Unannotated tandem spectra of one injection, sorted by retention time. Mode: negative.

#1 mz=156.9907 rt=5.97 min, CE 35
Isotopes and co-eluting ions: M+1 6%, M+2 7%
> 59.0135 999

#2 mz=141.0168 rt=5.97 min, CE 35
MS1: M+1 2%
> 59.0135 999

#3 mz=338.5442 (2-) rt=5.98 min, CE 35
> 78.9587 999
> 89.0241 367
> 96.9693 385
> 100.0401 140
> 111.0196 772
> 142.0503 190
> 158.9249 618
> 272.9570 167
> 274.0928 300
> 402.9944 394

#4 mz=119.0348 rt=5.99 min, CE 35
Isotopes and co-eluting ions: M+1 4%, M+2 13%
> 59.0135 999

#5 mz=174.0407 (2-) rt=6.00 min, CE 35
> 58.0294 204
> 59.0134 235
> 86.0607 111
> 88.0400 999
> 104.9308 97
> 112.0398 151
> 121.4726 108
> 128.0347 373
> 130.0503 271
> 174.0403 194

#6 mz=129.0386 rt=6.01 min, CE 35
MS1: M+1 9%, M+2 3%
> 75.9454 930
> 84.8714 852
> 123.9877 999

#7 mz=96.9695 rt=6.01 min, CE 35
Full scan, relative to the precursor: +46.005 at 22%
> 60.9926 55
> 78.9587 999
> 79.9570 426

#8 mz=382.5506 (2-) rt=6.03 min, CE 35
> 78.9587 999
> 96.9693 416
> 134.0468 504
> 158.9250 138
> 211.0009 72
> 213.0166 138
> 339.0782 104
> 357.0888 72
> 419.0456 87
> 686.1422 96

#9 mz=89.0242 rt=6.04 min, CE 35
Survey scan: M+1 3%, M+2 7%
> 75.9780 204
> 89.0240 999

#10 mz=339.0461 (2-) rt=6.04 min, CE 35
> 78.9587 498
> 89.0241 122
> 96.9692 999
> 100.0401 49
> 111.0196 257
> 142.0507 62
> 158.9249 189
> 168.9903 208
> 274.0927 108
> 402.9948 85

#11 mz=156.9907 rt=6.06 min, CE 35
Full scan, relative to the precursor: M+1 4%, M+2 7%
> 59.0135 999

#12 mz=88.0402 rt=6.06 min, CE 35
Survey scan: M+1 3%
> 62.8858 16
> 63.3376 19
> 71.0136 19
> 71.4832 16
> 83.2432 17
> 88.0401 999

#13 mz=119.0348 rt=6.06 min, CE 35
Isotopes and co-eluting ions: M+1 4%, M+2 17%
> 59.0135 999

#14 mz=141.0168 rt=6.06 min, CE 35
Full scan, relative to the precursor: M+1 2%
> 59.0135 999

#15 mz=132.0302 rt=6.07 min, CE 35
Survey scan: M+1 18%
> 71.0135 553
> 72.9927 129
> 88.0401 999
> 115.0033 491
> 132.0296 160

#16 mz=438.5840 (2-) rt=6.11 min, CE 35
> 78.9587 999
> 96.9597 458
> 96.9693 458
> 111.0196 209
> 128.0349 496
> 158.9250 456
> 160.0611 161
> 323.0283 259
> 402.9945 592
> 438.5836 344

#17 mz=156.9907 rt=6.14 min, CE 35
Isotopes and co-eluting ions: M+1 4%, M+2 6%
> 59.0135 999

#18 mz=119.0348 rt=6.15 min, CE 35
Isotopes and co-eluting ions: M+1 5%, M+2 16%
> 59.0136 999

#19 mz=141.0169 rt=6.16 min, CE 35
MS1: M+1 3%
> 59.0135 999

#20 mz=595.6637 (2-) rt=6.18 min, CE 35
> 78.9587 494
> 111.0196 114
> 158.9250 312
> 272.9568 172
> 384.9840 155
> 402.9945 322
> 442.1937 114
> 595.6630 999
> 603.2624 128
> 788.3312 108

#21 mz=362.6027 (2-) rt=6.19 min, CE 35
> 78.9587 651
> 96.9692 999
> 128.0349 381
> 138.9798 133
> 146.0454 154
> 164.0349 123
> 211.0008 106
> 229.0115 500
> 339.0844 116
> 450.1151 118

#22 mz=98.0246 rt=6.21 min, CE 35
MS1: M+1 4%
> 78.9587 999
> 98.0244 168

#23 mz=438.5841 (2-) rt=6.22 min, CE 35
> 78.9587 629
> 96.9692 999
> 128.0348 205
> 158.9249 146
> 168.9905 196
> 171.0061 135
> 229.0114 267
> 323.0285 129
> 402.9946 262
> 438.5839 129

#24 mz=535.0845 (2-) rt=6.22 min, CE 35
> 78.9587 999
> 96.9692 125
> 128.0350 177
> 134.0466 111
> 143.0459 138
> 158.9249 172
> 272.9569 100
> 339.0786 93
> 408.0110 266
> 535.0834 247

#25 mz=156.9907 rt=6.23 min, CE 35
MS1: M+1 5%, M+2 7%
> 59.0135 999

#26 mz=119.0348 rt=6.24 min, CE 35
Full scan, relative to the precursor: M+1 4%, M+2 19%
> 59.0135 999

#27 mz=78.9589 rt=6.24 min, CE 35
> 51.4647 20
> 57.0637 19
> 62.9637 37
> 70.5378 22
> 78.9587 999

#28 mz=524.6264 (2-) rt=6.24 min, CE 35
> 78.9587 790
> 128.0350 326
> 158.9249 489
> 189.0877 760
> 272.9565 244
> 300.1199 259
> 384.9832 284
> 402.9944 812
> 515.6200 241
> 524.6255 999

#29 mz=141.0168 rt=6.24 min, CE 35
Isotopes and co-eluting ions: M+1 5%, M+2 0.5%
> 59.0135 999

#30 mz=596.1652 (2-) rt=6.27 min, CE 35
> 78.9587 999
> 96.9692 235
> 111.0196 248
> 158.9250 465
> 272.9569 301
> 384.9841 333
> 402.9945 599
> 442.1928 195
> 596.1645 671
> 788.3298 234

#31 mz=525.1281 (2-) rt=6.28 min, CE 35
> 78.9587 999
> 128.0349 472
> 158.9250 630
> 189.0876 902
> 272.9572 310
> 300.1192 304
> 384.9832 369
> 402.9943 884
> 525.1270 396
> 646.2566 352

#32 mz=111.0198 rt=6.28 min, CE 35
> 56.5425 229
> 69.1167 288
> 76.1802 256
> 78.9586 412
> 79.1964 277
> 111.0195 999

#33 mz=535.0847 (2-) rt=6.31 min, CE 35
> 78.9587 999
> 96.9690 237
> 128.0349 94
> 143.0457 146
> 158.9250 85
> 173.5430 191
> 254.0779 86
> 338.9886 210
> 408.0110 226
> 535.0847 168

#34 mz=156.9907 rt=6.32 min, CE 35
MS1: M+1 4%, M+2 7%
> 59.0135 999
> 78.9587 92
> 96.9693 62

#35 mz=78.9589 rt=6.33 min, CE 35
> 62.9638 64
> 65.9597 5
> 78.9587 999

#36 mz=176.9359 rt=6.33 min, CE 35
> 78.9587 999
> 158.9250 92
> 176.9352 46

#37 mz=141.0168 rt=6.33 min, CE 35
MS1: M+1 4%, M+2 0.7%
> 59.0135 999

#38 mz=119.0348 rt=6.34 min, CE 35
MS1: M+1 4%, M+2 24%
> 59.0135 999

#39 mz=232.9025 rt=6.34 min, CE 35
> 59.0134 40
> 78.9587 815
> 96.9693 999

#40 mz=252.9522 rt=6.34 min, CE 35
> 78.9587 999
> 96.9598 82
> 96.9692 188
> 154.9747 525

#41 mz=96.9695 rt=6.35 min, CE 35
> 78.9587 999
> 96.9693 53

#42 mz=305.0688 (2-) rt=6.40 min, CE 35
> 74.0242 336
> 96.9690 148
> 99.0558 264
> 128.0350 853
> 133.0134 150
> 143.0458 999
> 179.0456 178
> 210.0881 356
> 254.0779 275
> 272.0888 481

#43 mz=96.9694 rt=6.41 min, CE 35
> 78.9587 999
> 96.9693 53

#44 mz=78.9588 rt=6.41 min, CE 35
> 62.9638 65
> 78.9587 999

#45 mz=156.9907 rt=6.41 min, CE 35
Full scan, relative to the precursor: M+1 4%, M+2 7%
> 59.0135 999
> 78.9587 69
> 96.9693 41

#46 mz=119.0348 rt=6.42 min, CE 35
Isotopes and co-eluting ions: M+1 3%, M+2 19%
> 59.0135 999

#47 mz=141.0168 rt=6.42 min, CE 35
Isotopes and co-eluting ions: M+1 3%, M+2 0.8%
> 59.0135 999

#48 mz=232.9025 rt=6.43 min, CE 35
> 59.0134 67
> 78.9587 768
> 96.9692 999

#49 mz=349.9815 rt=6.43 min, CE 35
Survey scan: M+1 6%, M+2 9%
> 78.9587 521
> 96.9690 58
> 140.0114 497
> 152.9953 160
> 154.9747 52
> 214.0483 999

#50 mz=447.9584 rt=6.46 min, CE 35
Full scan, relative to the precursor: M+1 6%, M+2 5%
> 78.9587 139
> 96.9692 155
> 140.0113 230
> 152.9955 62
> 214.0483 999
> 349.9807 53

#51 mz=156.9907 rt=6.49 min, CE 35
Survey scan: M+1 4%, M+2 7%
> 59.0135 999

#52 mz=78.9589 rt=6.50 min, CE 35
> 57.3903 21
> 59.7854 19
> 62.9637 69
> 73.2580 24
> 78.9587 999

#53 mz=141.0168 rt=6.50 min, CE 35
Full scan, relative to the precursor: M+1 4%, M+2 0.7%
> 59.0135 999

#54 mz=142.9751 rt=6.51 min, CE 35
> 59.0135 999
> 78.9587 139
> 80.9163 46
> 96.9693 94

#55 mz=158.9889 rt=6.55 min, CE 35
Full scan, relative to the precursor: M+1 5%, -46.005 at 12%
> 59.0135 999
> 61.0178 64

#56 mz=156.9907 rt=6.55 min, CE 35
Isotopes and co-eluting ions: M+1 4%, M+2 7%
> 59.0135 999

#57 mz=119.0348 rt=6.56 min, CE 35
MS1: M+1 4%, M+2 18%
> 59.0135 999

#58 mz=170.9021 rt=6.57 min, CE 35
> 78.9587 999
> 96.9692 322

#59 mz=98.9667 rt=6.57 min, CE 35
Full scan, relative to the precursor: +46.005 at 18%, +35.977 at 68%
> 60.9928 999
> 62.9174 149
> 75.0420 134
> 77.9691 135
> 78.9586 352
> 80.9629 657

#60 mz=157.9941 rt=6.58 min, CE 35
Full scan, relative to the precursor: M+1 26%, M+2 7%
> 59.0135 999
> 60.0169 308

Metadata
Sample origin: Vibrio cholerae
Mass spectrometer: Thermo Fusion Orbitrap
Material: bacterial cells
Strain: N16961 background
Method: hilic neg
Sample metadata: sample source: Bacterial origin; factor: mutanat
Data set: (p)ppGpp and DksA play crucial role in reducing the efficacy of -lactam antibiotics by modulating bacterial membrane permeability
